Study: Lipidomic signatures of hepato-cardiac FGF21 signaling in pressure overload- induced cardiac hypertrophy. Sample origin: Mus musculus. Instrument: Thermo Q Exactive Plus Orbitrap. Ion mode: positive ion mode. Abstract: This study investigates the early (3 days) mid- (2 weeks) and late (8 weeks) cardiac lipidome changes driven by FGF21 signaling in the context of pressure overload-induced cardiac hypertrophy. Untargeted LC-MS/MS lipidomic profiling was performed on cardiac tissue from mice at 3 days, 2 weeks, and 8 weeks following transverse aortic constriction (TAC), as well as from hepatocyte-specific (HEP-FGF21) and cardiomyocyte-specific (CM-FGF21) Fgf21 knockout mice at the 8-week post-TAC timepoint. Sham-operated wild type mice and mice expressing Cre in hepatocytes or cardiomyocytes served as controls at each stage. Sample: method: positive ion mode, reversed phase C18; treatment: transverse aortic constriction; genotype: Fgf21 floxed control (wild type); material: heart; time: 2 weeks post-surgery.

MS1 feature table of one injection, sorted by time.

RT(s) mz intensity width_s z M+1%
397 747.5429 1.1e5 6 - -
397 242.2837 1.1e5 15 - -
397 714.5082 8.7e4 4 - -
397 196.1329 8.4e4 16 - -
397 364.2321 8.3e4 10 - -
397 777.5243 7.8e4 6 - -
397 237.1480 7.5e4 10 - -
397 446.3103 7.1e4 4 - -
398 890.6380 9.2e5 12 1 62
398 1317.9743 1.8e5 9 1 82
398 210.1961 1.7e5 12 - -
398 895.6157 1.7e5 7 - -
398 793.7212 1.6e5 11 - -
398 362.3682 1.6e5 17 - -
398 876.6227 1.5e5 8 - -
398 751.5709 1.2e5 6 - -
398 702.5074 1.1e5 7 - -
398 486.3545 9.7e4 11 - -
398 458.4710 9.0e4 18 - -
398 788.5597 7.3e4 6 - -
399 169.1696 1.4e6 39 - -
399 171.1852 1.0e6 15 - -
399 804.5920 8.1e5 13 - -
399 865.6250 7.5e5 10 - -
399 239.1484 2.1e5 38 - -
399 864.6023 1.8e5 10 1 58
399 230.2474 9.8e4 11 - -
399 222.1484 7.4e4 13 - -
399 614.4833 6.9e4 8 - -
400 186.0578 4.2e5 19 - -
400 850.6050 4.0e5 8 1 44
400 536.1648 3.5e5 8 1 35
400 195.1224 1.7e5 22 - -
400 152.1067 1.3e5 17 - -
400 376.2322 1.0e5 6 - -
400 637.4601 7.7e4 7 - -
400 348.2372 7.6e4 11 - -
401 909.5452 4.6e5 7 1 50
401 164.1431 4.3e5 25 - -
401 911.5750 2.6e5 12 - -
401 790.6061 2.5e5 6 - -
401 212.2117 2.3e5 20 - -
401 424.4867 2.2e5 18 1 39
401 862.5577 1.8e5 10 - -
401 774.5789 1.7e5 10 1 49
401 939.6794 1.5e5 6 - -
401 167.1176 1.3e5 18 - -
401 180.1380 1.2e5 14 - -
401 290.2681 1.0e5 15 - -
401 824.6147 9.9e4 4 - -
401 226.1796 9.3e4 10 - -
402 794.5697 1.7e6 18 1 49
402 752.5594 6.1e5 9 1 56
402 884.6144 5.3e5 11 1 42
402 830.5512 5.0e5 14 - -
402 946.6367 4.6e5 7 1 48
402 194.1173 4.1e5 14 - -
402 988.6834 3.9e5 7 1 61
402 740.5588 2.4e5 10 1 45
402 338.3409 1.9e5 13 - -
402 747.6013 1.1e5 5 - -
404 932.6210 1.1e6 6 1 50
404 341.3041 8.5e5 8 - -
404 645.5441 5.9e5 8 - -
404 818.6037 5.4e5 9 1 60
404 974.6682 5.1e5 6 1 55
404 583.3231 3.4e5 8 - -
404 603.2922 3.0e5 4 - -
404 361.2728 2.7e5 10 - -
404 371.3147 2.1e5 28 - -
404 873.6845 1.8e5 6 - -
404 388.2532 1.2e5 18 - -
406 1496.0653 5.2e5 11 1 65
406 623.4822 2.7e5 6 - -
408 865.6419 1.0e6 13 1 82
408 786.5015 7.3e5 14 1 57
408 840.5725 6.1e5 10 1 66
408 783.2898 4.4e5 10 - -
408 778.5373 4.2e5 14 1 49
408 958.6304 3.2e5 8 - -
408 193.4869 3.2e5 10 - -
408 279.1584 3.0e5 25 - -
408 191.2555 2.6e5 7 - -
408 228.1953 1.2e5 17 - -
410 653.5502 1.1e6 10 1 62
410 193.3662 1.0e6 8 - -
410 930.6042 9.1e5 10 1 66
410 195.7667 8.3e5 9 - -
410 193.3637 5.8e5 10 - -
410 193.4893 5.7e5 10 - -
410 195.7641 5.2e5 10 - -
410 193.4936 4.7e5 8 - -
410 879.6567 3.4e5 9 - -
410 193.4912 2.9e5 8 - -
410 899.6467 2.6e5 11 - -
410 755.6069 2.5e5 15 - -
410 852.6107 2.4e5 10 - -
410 763.8301 2.4e5 10 - -
410 797.5865 2.4e5 21 - -
411 624.4726 6.1e5 8 1 38
